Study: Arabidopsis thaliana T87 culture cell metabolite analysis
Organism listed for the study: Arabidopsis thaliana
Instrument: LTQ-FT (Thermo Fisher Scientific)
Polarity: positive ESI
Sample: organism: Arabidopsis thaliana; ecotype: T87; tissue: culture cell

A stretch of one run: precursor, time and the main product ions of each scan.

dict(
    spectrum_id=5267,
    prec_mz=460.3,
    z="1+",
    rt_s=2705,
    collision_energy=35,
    mz_array=[415.1, 416.0, 295.0, 397.2, 281.0],
    intensity_array=[1.00, 0.20, 0.09, 0.05, 0.03]
)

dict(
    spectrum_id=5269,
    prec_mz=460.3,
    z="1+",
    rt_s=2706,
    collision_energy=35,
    mz_array=[415.1, 416.2, 295.1, 397.3, 281.0, 277.0],
    intensity_array=[1.00, 0.16, 0.06, 0.05, 0.03, 0.02]
)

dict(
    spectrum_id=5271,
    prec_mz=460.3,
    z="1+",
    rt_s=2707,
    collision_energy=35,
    mz_array=[415.1, 416.1, 295.0, 397.2, 281.0, 277.2],
    intensity_array=[1.00, 0.20, 0.07, 0.05, 0.03, 0.02]
)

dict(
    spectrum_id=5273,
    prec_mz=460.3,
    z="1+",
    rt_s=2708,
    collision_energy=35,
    mz_array=[415.1, 416.1, 295.1, 397.2, 281.1, 277.1],
    intensity_array=[1.00, 0.21, 0.08, 0.05, 0.04, 0.02]
)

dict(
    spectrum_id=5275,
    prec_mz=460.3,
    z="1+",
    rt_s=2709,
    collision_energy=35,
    mz_array=[415.1, 416.1, 295.1, 397.2, 281.0, 277.1],
    intensity_array=[1.00, 0.19, 0.08, 0.04, 0.03, 0.02]
)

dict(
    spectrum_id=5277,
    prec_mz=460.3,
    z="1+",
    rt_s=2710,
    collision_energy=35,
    mz_array=[415.1, 416.1, 295.1, 397.1, 281.1, 277.1],
    intensity_array=[1.00, 0.20, 0.08, 0.05, 0.03, 0.02]
)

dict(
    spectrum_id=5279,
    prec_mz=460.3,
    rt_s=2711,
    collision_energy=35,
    mz_array=[415.1, 416.1, 295.1, 397.1, 281.1, 277.1],
    intensity_array=[1.00, 0.18, 0.07, 0.05, 0.03, 0.02]
)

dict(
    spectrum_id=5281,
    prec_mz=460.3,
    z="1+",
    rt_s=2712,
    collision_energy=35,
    mz_array=[415.1, 416.2, 295.0, 397.2, 281.0, 277.1],
    intensity_array=[1.00, 0.16, 0.07, 0.05, 0.03, 0.02]
)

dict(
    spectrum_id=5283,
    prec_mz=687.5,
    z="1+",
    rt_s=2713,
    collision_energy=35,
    mz_array=[575.4, 574.5, 573.4, 637.3, 667.2, 639.3, 640.7, 317.3, 431.1, 430.0, 313.3, 669.2, 318.4, 429.0, 653.2],
    intensity_array=[1.00, 0.59, 0.48, 0.07, 0.06, 0.05, 0.05, 0.03, 0.03, 0.03, 0.03, 0.03, 0.02, 0.02, 0.02]
)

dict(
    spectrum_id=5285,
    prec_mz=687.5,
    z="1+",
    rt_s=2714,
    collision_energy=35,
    mz_array=[575.4, 574.5, 573.5, 637.2, 639.3, 317.2, 667.3, 431.1, 318.3, 640.4, 429.2, 527.3],
    intensity_array=[1.00, 0.63, 0.47, 0.07, 0.05, 0.04, 0.03, 0.03, 0.03, 0.02, 0.02, 0.02]
)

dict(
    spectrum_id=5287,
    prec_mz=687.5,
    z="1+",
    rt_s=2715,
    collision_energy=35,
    mz_array=[575.4, 574.4, 573.4, 317.4, 637.5, 640.1, 639.2, 668.3, 667.3, 640.9, 429.1],
    intensity_array=[1.00, 0.56, 0.32, 0.04, 0.04, 0.03, 0.03, 0.03, 0.02, 0.02, 0.02]
)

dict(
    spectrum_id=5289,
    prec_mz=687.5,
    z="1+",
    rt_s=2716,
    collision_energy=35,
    mz_array=[575.5, 574.5, 573.5, 317.3, 639.3, 667.3, 637.3, 430.0, 668.3, 641.1, 640.2, 406.9, 318.2],
    intensity_array=[1.00, 0.83, 0.43, 0.06, 0.05, 0.04, 0.04, 0.03, 0.02, 0.02, 0.02, 0.02, 0.02]
)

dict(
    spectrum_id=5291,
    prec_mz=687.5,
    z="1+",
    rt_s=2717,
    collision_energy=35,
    mz_array=[575.4, 574.5, 573.5, 317.4, 637.4, 667.4, 430.1, 639.4, 640.4, 669.2, 318.3, 641.3],
    intensity_array=[1.00, 0.59, 0.44, 0.05, 0.04, 0.04, 0.04, 0.04, 0.03, 0.03, 0.02, 0.02]
)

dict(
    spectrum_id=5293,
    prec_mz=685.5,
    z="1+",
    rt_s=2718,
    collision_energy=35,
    mz_array=[573.4, 635.3, 665.2, 636.3, 639.2, 317.3, 666.3, 638.3, 429.0, 637.5, 597.3, 667.4, 430.0, 623.2, 634.3, 655.3, 625.4, 341.1, 574.3, 656.3],
    intensity_array=[1.00, 0.41, 0.22, 0.16, 0.10, 0.08, 0.08, 0.07, 0.05, 0.05, 0.04, 0.04, 0.03, 0.03, 0.03, 0.03, 0.03, 0.03, 0.02, 0.02]
)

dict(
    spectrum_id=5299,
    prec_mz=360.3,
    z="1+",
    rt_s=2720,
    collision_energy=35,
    mz_array=[191.0, 135.1, 297.1, 121.0, 149.2, 192.0, 209.2, 119.2, 107.1, 298.2],
    intensity_array=[1.00, 0.39, 0.28, 0.07, 0.06, 0.05, 0.04, 0.03, 0.03, 0.02]
)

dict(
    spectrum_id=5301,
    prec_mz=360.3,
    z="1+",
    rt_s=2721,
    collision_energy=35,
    mz_array=[191.0, 135.1, 297.2, 192.0, 121.1, 149.1, 209.3, 107.0, 298.2],
    intensity_array=[1.00, 0.35, 0.28, 0.07, 0.05, 0.05, 0.04, 0.03, 0.03]
)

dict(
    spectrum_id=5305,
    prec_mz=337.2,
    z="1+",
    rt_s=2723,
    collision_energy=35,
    mz_array=[127.1, 129.0, 319.4, 320.3, 318.5, 128.0, 329.4, 321.3],
    intensity_array=[1.00, 0.22, 0.11, 0.04, 0.04, 0.04, 0.02, 0.02]
)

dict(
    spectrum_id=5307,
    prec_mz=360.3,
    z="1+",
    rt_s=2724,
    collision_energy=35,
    mz_array=[191.0, 135.1, 297.1, 192.0, 121.1, 149.1, 298.2, 136.1, 119.0, 209.2, 107.0],
    intensity_array=[1.00, 0.35, 0.31, 0.07, 0.07, 0.05, 0.03, 0.03, 0.03, 0.02, 0.02]
)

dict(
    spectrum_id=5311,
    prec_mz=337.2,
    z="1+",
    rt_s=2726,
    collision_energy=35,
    mz_array=[127.0, 129.1, 319.3, 128.1],
    intensity_array=[1.00, 0.18, 0.11, 0.05]
)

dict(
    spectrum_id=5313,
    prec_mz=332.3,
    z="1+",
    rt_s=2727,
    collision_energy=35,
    mz_array=[297.1, 191.0, 135.1],
    intensity_array=[1.00, 0.97, 0.06]
)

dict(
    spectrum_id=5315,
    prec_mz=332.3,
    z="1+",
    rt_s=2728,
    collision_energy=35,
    mz_array=[191.1, 297.1, 135.2],
    intensity_array=[1.00, 0.95, 0.06]
)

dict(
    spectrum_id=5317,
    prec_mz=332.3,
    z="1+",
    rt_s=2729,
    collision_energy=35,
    mz_array=[297.2, 191.0, 135.2, 287.3],
    intensity_array=[1.00, 0.92, 0.06, 0.03]
)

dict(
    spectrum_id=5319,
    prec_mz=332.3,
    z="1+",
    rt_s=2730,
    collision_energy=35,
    mz_array=[297.1, 191.1, 135.1, 287.2],
    intensity_array=[1.00, 0.94, 0.07, 0.02]
)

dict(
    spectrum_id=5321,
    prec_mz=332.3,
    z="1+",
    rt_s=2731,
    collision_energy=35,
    mz_array=[297.1, 191.0, 135.1],
    intensity_array=[1.00, 0.90, 0.07]
)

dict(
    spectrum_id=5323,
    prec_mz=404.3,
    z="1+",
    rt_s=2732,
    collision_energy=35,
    mz_array=[151.0, 191.1, 133.1, 341.1, 135.1, 209.2, 152.1, 192.1, 149.1, 121.2, 136.2, 342.3, 134.3, 196.1, 119.2],
    intensity_array=[1.00, 0.45, 0.29, 0.28, 0.22, 0.08, 0.06, 0.06, 0.05, 0.04, 0.03, 0.03, 0.03, 0.02, 0.02]
)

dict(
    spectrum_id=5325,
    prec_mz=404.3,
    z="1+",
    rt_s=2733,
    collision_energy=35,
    mz_array=[151.1, 191.1, 133.1, 135.1, 341.2, 209.3, 192.2, 149.2, 152.2, 121.2, 119.1],
    intensity_array=[1.00, 0.48, 0.30, 0.24, 0.23, 0.07, 0.05, 0.04, 0.03, 0.03, 0.02]
)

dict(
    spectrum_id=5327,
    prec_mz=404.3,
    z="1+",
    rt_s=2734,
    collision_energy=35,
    mz_array=[151.1, 191.0, 133.1, 341.2, 135.1, 209.3, 192.0, 121.1, 152.3, 342.2, 134.2, 136.2, 149.2, 119.0],
    intensity_array=[1.00, 0.55, 0.28, 0.25, 0.23, 0.07, 0.05, 0.04, 0.03, 0.03, 0.02, 0.02, 0.02, 0.02]
)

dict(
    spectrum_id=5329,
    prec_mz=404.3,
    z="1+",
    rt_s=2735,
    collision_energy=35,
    mz_array=[151.1, 191.0, 133.1, 341.1, 135.1, 209.3, 192.1, 152.0, 149.2, 342.1, 121.2, 134.3, 136.2],
    intensity_array=[1.00, 0.55, 0.27, 0.26, 0.24, 0.07, 0.06, 0.04, 0.04, 0.03, 0.03, 0.03, 0.03]
)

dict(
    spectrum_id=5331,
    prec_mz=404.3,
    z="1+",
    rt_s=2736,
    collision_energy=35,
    mz_array=[151.1, 191.0, 341.3, 133.0, 135.1, 209.2, 121.0, 192.2, 149.1, 152.1, 342.3],
    intensity_array=[1.00, 0.51, 0.28, 0.27, 0.22, 0.06, 0.04, 0.04, 0.04, 0.04, 0.02]
)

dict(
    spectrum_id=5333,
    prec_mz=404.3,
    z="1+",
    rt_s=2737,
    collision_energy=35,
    mz_array=[151.1, 191.1, 133.0, 341.2, 135.1, 209.3, 192.1, 152.1, 342.3, 121.2, 149.1, 136.2],
    intensity_array=[1.00, 0.50, 0.34, 0.27, 0.25, 0.06, 0.05, 0.04, 0.03, 0.03, 0.02, 0.02]
)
